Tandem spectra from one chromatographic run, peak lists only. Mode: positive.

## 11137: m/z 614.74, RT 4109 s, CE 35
mzs <- c(253.09, 300.35, 323.41, 330.18, 368.34, 393.32, 397.38, 426.62, 440.39, 450.45, 457.11, 467.40, 481.49, 483.21, 508.42, 509.80, 513.40, 524.75, 526.09, 530.22, 540.52, 541.37, 551.11, 567.64, 569.26, 571.62, 575.87, 579.25, 583.65, 591.14, 592.10, 596.25, 597.20, 598.47, 602.89, 605.64)
intensities <- c(29, 25, 15, 27, 18, 39, 18, 20, 19, 26, 33, 17, 30, 25, 50, 33, 24, 18, 26, 43, 37, 47, 22, 26, 39, 23, 49, 24, 41, 43, 40, 26, 72, 38, 67, 100)

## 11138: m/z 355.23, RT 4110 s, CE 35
mzs <- c(162.99, 225.10, 243.33, 261.11, 267.01, 295.32, 313.20, 313.82, 319.32, 323.22, 331.34, 337.31)
intensities <- c(5, 2, 2, 3, 2, 3, 4, 24, 4, 3, 4, 100)

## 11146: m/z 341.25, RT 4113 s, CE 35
mzs <- c(307.29, 325.23)
intensities <- c(4, 100)

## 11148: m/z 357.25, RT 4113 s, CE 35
mzs <- c(245.22, 263.24, 269.17, 315.96, 321.32, 339.19)
intensities <- c(2, 4, 2, 3, 7, 100)

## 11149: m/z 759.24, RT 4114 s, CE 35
mzs <- c(266.86, 283.09, 359.09, 451.25, 469.50, 483.26, 621.21, 669.19)
intensities <- c(3, 2, 7, 4, 2, 25, 100, 3)

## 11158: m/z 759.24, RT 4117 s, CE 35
mzs <- c(359.20, 451.21, 483.27, 621.14)
intensities <- c(8, 4, 33, 100)

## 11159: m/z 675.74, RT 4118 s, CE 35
mzs <- c(227.15, 241.09, 271.11, 284.13, 287.92, 311.06, 324.37, 329.53, 343.60, 375.43, 381.54, 429.41, 456.84, 459.26, 465.35, 527.36, 536.98, 541.53, 553.20, 560.12, 567.18, 575.36, 587.22, 599.14, 603.36, 614.95, 628.86, 630.38, 638.89, 641.29, 644.41, 646.38, 655.03, 656.66, 657.34, 673.34)
intensities <- c(9, 8, 18, 9, 8, 27, 16, 17, 8, 7, 7, 13, 9, 9, 11, 7, 19, 12, 11, 7, 12, 86, 8, 17, 7, 43, 37, 14, 21, 9, 8, 16, 16, 23, 100, 6)

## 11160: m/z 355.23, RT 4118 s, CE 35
mzs <- c(136.91, 225.10, 243.25, 251.28, 261.19, 313.75, 319.23, 323.19, 331.46, 335.48, 337.24)
intensities <- c(2, 2, 3, 2, 2, 22, 5, 3, 5, 2, 100)

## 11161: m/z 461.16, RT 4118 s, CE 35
mzs <- c(291.05, 323.17, 327.14, 384.41, 423.36, 425.25, 429.38, 443.23)
intensities <- c(16, 100, 3, 2, 3, 3, 3, 2)

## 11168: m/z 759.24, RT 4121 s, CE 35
mzs <- c(359.12, 483.18, 497.22, 589.27, 620.60, 621.24, 741.07)
intensities <- c(9, 31, 3, 2, 7, 100, 2)

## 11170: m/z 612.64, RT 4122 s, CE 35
mzs <- c(206.13, 221.11, 227.29, 251.18, 277.37, 290.74, 293.06, 326.28, 347.11, 371.23, 379.00, 394.29, 396.12, 401.00, 407.18, 435.97, 451.15, 465.55, 467.24, 468.21, 473.30, 485.38, 491.53, 493.92, 505.59, 507.31, 513.09, 534.59, 538.86, 568.45, 571.42, 576.31, 582.82, 583.52, 594.29, 595.42)
intensities <- c(5, 8, 9, 22, 18, 23, 9, 16, 10, 9, 6, 6, 10, 7, 12, 8, 10, 11, 22, 33, 14, 10, 17, 6, 17, 9, 10, 30, 26, 22, 19, 17, 20, 20, 100, 37)

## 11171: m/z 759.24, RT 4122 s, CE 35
mzs <- c(281.12, 345.39, 359.08, 360.14, 452.30, 483.28, 484.32, 497.37, 528.32, 621.16, 622.19, 725.17, 741.83, 744.49)
intensities <- c(2, 2, 10, 4, 4, 17, 29, 3, 2, 67, 100, 2, 3, 2)

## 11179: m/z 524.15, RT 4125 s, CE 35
mzs <- c(361.12, 369.15, 443.63, 465.32, 505.35, 506.28, 506.93)
intensities <- c(2, 12, 3, 3, 3, 14, 100)

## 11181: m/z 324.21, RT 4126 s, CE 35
mzs <- c(212.06, 268.13)
intensities <- c(4, 100)

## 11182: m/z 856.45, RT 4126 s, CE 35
mzs <- c(293.48, 353.11, 387.33, 426.47, 439.34, 479.48, 486.98, 514.47, 515.30, 516.98, 527.33, 663.45, 673.78, 691.20, 693.63, 704.70, 709.00, 716.38, 723.17, 727.53, 728.24, 763.65, 775.57, 785.40, 800.21, 810.20, 810.93, 811.88, 812.87, 820.08, 838.17, 847.84)
intensities <- c(11, 45, 9, 9, 11, 4, 17, 17, 44, 34, 56, 24, 14, 14, 9, 9, 7, 7, 25, 100, 9, 12, 14, 32, 30, 13, 14, 28, 9, 28, 27, 13)

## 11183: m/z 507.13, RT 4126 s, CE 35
mzs <- c(233.19, 246.34, 337.08, 369.15, 401.04, 409.17, 415.15, 463.27, 488.35, 489.28)
intensities <- c(2, 3, 7, 100, 4, 2, 2, 3, 5, 7)

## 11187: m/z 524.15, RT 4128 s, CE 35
mzs <- c(369.08, 505.35, 506.85)
intensities <- c(7, 3, 100)

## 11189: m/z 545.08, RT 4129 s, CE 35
mzs <- c(179.13, 192.98, 211.18, 263.24, 285.30, 297.01, 308.01, 324.28, 339.03, 353.19, 354.85, 355.55, 375.34, 378.49, 380.05, 383.17, 397.20, 446.18, 459.07, 463.34, 472.23, 477.14, 481.49, 483.13, 484.23, 485.54, 490.99, 499.51, 501.17, 508.99, 510.45, 517.76, 526.11, 527.13, 528.25, 539.36)
intensities <- c(18, 15, 31, 16, 18, 13, 14, 17, 35, 21, 19, 15, 20, 18, 15, 24, 16, 34, 16, 24, 13, 20, 15, 14, 37, 16, 25, 33, 15, 60, 20, 28, 100, 92, 24, 45)

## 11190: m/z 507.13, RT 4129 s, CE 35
mzs <- c(161.04, 337.13, 369.15, 419.28, 449.33, 489.22)
intensities <- c(2, 9, 100, 4, 2, 4)

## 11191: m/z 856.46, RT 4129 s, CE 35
mzs <- c(353.40, 405.23, 461.24, 465.60, 498.22, 515.04, 530.27, 539.39, 583.04, 599.34, 638.54, 676.88, 684.94, 691.54, 692.73, 698.08, 709.14, 727.44, 755.61, 767.57, 781.39, 793.82, 810.04, 812.39, 813.38, 816.04, 820.11, 826.71, 827.79, 837.81, 838.46)
intensities <- c(58, 9, 25, 46, 18, 24, 7, 18, 33, 22, 6, 18, 18, 25, 16, 15, 18, 16, 12, 17, 8, 5, 11, 30, 42, 36, 29, 8, 7, 35, 100)

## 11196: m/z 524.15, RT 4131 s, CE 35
mzs <- c(369.20, 379.24, 482.62, 506.91, 515.45)
intensities <- c(13, 2, 2, 100, 2)

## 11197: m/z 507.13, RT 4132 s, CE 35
mzs <- c(337.18, 369.18, 488.43, 489.45)
intensities <- c(4, 100, 3, 6)

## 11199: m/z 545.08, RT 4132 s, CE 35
mzs <- c(159.23, 208.78, 269.11, 283.90, 294.52, 297.18, 352.29, 353.33, 379.32, 385.42, 391.40, 393.22, 399.24, 425.23, 454.14, 455.24, 456.78, 463.65, 464.39, 465.23, 470.13, 480.99, 482.38, 483.14, 484.32, 485.30, 499.38, 500.22, 502.93, 503.54, 507.97, 509.16, 525.21, 526.51, 527.38, 528.19)
intensities <- c(19, 22, 26, 22, 21, 31, 18, 36, 25, 48, 26, 18, 63, 25, 29, 49, 22, 19, 21, 24, 26, 23, 24, 17, 37, 36, 16, 24, 31, 16, 32, 82, 24, 100, 61, 22)

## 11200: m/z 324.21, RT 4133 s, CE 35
mzs <- c(211.98, 268.11)
intensities <- c(3, 100)

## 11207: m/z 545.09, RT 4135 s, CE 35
mzs <- c(183.07, 218.89, 224.93, 229.06, 230.24, 232.72, 255.21, 266.90, 280.70, 282.88, 330.09, 367.01, 380.95, 382.99, 385.39, 400.17, 429.98, 431.37, 439.26, 457.30, 469.19, 480.94, 482.25, 483.49, 484.37, 485.38, 486.34, 487.50, 488.88, 499.04, 507.38, 509.24, 514.33, 525.00, 526.58, 527.52)
intensities <- c(11, 15, 14, 13, 8, 7, 13, 7, 17, 10, 12, 12, 10, 24, 9, 10, 20, 10, 14, 20, 23, 27, 21, 25, 31, 13, 13, 15, 15, 8, 9, 26, 24, 8, 100, 47)

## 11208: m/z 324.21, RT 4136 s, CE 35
mzs <- c(212.06, 268.13)
intensities <- c(3, 100)

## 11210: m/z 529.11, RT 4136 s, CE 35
mzs <- c(150.98, 169.05, 184.95, 228.90, 229.73, 242.98, 246.79, 321.27, 325.41, 341.11, 351.45, 354.36, 366.06, 367.03, 368.64, 393.23, 405.92, 411.32, 441.24, 442.33, 467.31, 485.51, 487.00, 493.24, 509.98, 511.22)
intensities <- c(2, 3, 49, 100, 4, 2, 4, 2, 3, 3, 3, 5, 2, 7, 4, 7, 4, 4, 7, 3, 3, 5, 4, 3, 3, 26)

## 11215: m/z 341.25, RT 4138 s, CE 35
mzs <- c(307.22, 325.26)
intensities <- c(4, 100)

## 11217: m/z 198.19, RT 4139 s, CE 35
mzs <- c(66.89, 68.87, 70.84, 71.83, 78.90, 80.78, 81.71, 82.85, 83.93, 84.88, 85.90, 92.92, 94.92, 96.85, 98.99, 99.97, 106.88, 108.92, 109.91, 110.96, 113.12, 113.96, 121.05, 124.03, 124.86, 127.86, 134.98, 138.13, 139.05, 142.01, 152.08, 155.99, 156.98, 162.98, 180.06, 181.08)
intensities <- c(18, 53, 11, 15, 14, 46, 4, 98, 5, 6, 13, 38, 43, 100, 5, 40, 55, 13, 7, 39, 4, 23, 56, 10, 22, 29, 20, 8, 10, 11, 5, 22, 5, 22, 45, 7)

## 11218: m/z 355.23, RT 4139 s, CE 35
mzs <- c(162.90, 225.24, 239.14, 255.15, 267.04, 295.13, 297.24, 313.83, 319.24, 323.21, 331.78, 337.16)
intensities <- c(3, 2, 2, 3, 4, 2, 3, 14, 5, 5, 2, 100)

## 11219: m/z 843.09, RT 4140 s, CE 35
mzs <- c(268.01, 322.76, 396.47, 429.23, 453.43, 565.45, 602.38, 622.31, 638.73, 654.94, 671.17, 672.73, 674.19, 681.72, 682.92, 758.68, 769.21, 778.58, 781.22, 785.53, 806.17, 807.46, 812.26, 817.89, 824.13, 824.76, 825.62)
intensities <- c(15, 13, 13, 15, 19, 6, 17, 100, 57, 29, 23, 17, 8, 20, 25, 15, 35, 31, 45, 37, 32, 16, 22, 47, 52, 52, 47)

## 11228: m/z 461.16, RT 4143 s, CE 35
mzs <- c(291.20, 323.22, 442.58, 443.31)
intensities <- c(18, 100, 3, 3)

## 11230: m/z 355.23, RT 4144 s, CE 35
mzs <- c(162.97, 243.23, 267.02, 313.86, 319.16, 323.13, 331.56, 337.26)
intensities <- c(3, 2, 2, 19, 7, 7, 3, 100)

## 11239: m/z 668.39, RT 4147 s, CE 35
mzs <- c(217.29, 237.25, 238.17, 277.08, 283.45, 298.63, 301.60, 309.01, 316.39, 324.28, 326.90, 365.15, 416.26, 423.41, 431.62, 453.36, 471.22, 488.78, 489.43, 495.16, 542.97, 578.27, 582.67, 607.41, 610.23, 622.30, 625.19, 633.14, 636.77, 638.48, 650.28, 650.93, 651.90)
intensities <- c(7, 29, 8, 5, 6, 8, 8, 13, 8, 8, 83, 26, 14, 27, 20, 17, 100, 11, 31, 17, 20, 36, 7, 8, 6, 34, 8, 43, 40, 18, 95, 29, 7)

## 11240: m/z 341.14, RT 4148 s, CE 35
mzs <- c(108.99, 121.00, 135.05, 136.97, 146.94, 149.07, 160.99, 175.03, 178.99, 217.07, 247.19, 305.26, 311.17, 322.61, 323.22, 340.92)
intensities <- c(2, 3, 4, 11, 2, 2, 5, 9, 3, 3, 4, 3, 12, 10, 100, 2)

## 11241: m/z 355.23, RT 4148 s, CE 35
mzs <- c(144.75, 162.97, 203.01, 243.08, 267.20, 309.30, 313.73, 314.50, 319.27, 323.13, 331.62, 337.21)
intensities <- c(2, 3, 3, 2, 3, 3, 23, 2, 6, 12, 4, 100)

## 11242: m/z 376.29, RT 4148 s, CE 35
mzs <- c(128.02, 133.02, 166.95, 195.10, 204.92, 209.18, 227.11, 231.95, 235.03, 266.96, 277.38, 281.41, 284.85, 286.16, 294.88, 298.84, 302.15, 305.26, 313.09, 316.00, 326.93, 330.22, 331.15, 333.02, 333.86, 334.98, 340.84, 341.46, 344.84, 348.16, 352.73, 357.34, 358.23, 359.03, 360.12, 362.02)
intensities <- c(9, 8, 7, 9, 8, 6, 6, 11, 10, 7, 10, 6, 6, 8, 16, 10, 7, 6, 30, 7, 6, 15, 27, 6, 6, 8, 57, 35, 6, 9, 12, 13, 66, 100, 8, 8)

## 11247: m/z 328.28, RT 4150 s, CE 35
mzs <- c(282.37, 292.41, 309.27, 310.25, 311.16)
intensities <- c(3, 6, 14, 100, 4)

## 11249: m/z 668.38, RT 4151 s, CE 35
mzs <- c(217.25, 235.17, 289.02, 309.24, 327.10, 328.32, 368.99, 374.74, 377.30, 409.78, 424.14, 436.16, 458.43, 460.56, 471.26, 478.31, 482.00, 485.58, 501.31, 568.48, 577.86, 580.20, 581.62, 593.23, 601.49, 603.22, 606.49, 607.61, 610.53, 615.16, 632.68, 633.37, 638.25, 649.56, 650.64, 651.39)
intensities <- c(36, 8, 4, 10, 51, 11, 16, 9, 16, 5, 6, 4, 5, 14, 100, 12, 9, 14, 4, 40, 6, 12, 7, 4, 12, 11, 16, 33, 14, 15, 20, 21, 21, 20, 74, 14)

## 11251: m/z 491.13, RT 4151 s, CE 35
mzs <- c(154.95, 184.02, 191.11, 194.32, 207.21, 215.89, 224.86, 228.96, 271.13, 283.13, 298.13, 301.09, 305.25, 307.44, 309.73, 321.07, 328.96, 331.09, 336.96, 345.39, 353.13, 361.14, 367.09, 379.15, 385.27, 401.08, 403.21, 430.46, 431.21, 433.46, 434.33, 446.24, 455.18, 464.20, 472.58, 473.41)
intensities <- c(12, 9, 9, 16, 9, 11, 8, 20, 39, 18, 10, 7, 7, 33, 15, 20, 18, 12, 23, 63, 39, 14, 12, 10, 10, 18, 8, 7, 13, 10, 10, 34, 17, 8, 100, 73)

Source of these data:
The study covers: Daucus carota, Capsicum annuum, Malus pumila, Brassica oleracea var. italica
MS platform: LTQ-FT (Thermo Fisher Scientific)
Sample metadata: isolate: KDRI2022_SE62_KP003; tissue: root; organism: Daucus carota
Project: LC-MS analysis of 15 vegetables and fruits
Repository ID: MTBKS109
